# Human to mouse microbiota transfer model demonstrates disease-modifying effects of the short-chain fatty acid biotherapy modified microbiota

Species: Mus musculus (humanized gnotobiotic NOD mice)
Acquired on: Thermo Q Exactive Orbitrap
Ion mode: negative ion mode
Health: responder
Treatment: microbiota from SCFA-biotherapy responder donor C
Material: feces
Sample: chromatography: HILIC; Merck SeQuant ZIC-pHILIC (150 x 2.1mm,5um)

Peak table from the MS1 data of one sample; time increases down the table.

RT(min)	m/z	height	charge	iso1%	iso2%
9.88	246.0452	4.0e5	-	-	-
9.88	339.1315	3.7e5	-	-	-
9.88	204.0648	3.4e5	-	-	-
9.88	408.1398	3.4e5	-	-	-
9.88	281.0352	3.3e5	-	-	-
9.88	309.0337	3.2e5	-	-	-
9.90	165.0227	1.5e6	-	-	-
9.90	214.0449	1.1e6	2	22	-
9.90	279.0385	8.8e5	-	-	-
9.90	301.0355	7.4e5	-	-	-
9.90	240.0538	4.9e5	-	-	-
9.90	181.0175	4.1e5	-	-	-
9.90	415.0879	3.9e5	-	-	-
9.90	194.0456	3.3e5	-	-	-
9.91	361.1136	2.1e6	1	22	-
9.91	198.0407	5.4e5	-	-	-
9.91	215.1036	4.9e5	-	-	-
9.91	365.1525	4.0e5	-	-	-
9.91	412.1238	3.4e5	-	-	-
9.91	149.0454	3.3e5	-	-	-
9.91	163.0246	3.0e5	-	-	-
9.91	111.0450	2.8e5	-	-	-
9.93	259.1184	1.1e6	-	-	-
9.93	147.0448	8.4e5	-	-	-
9.93	242.2205	2.8e5	-	-	-
9.94	174.0987	2.4e6	-	-	-
9.94	123.0450	1.1e6	-	-	-
9.94	227.0673	8.6e5	-	-	-
9.94	184.0725	6.9e5	-	-	-
9.94	237.0876	3.9e5	-	-	-
9.94	164.0568	3.5e5	-	-	-
9.94	216.0337	3.4e5	-	-	-
9.94	488.1892	3.0e5	-	-	-
9.94	297.0608	2.9e5	-	-	-
9.96	240.0877	2.5e6	-	-	-
9.96	167.0348	1.9e6	-	-	-
9.96	465.1509	4.0e5	-	-	-
9.96	263.0229	3.7e5	-	-	-
9.96	248.0550	3.5e5	-	-	-
9.96	192.0667	3.1e5	-	-	-
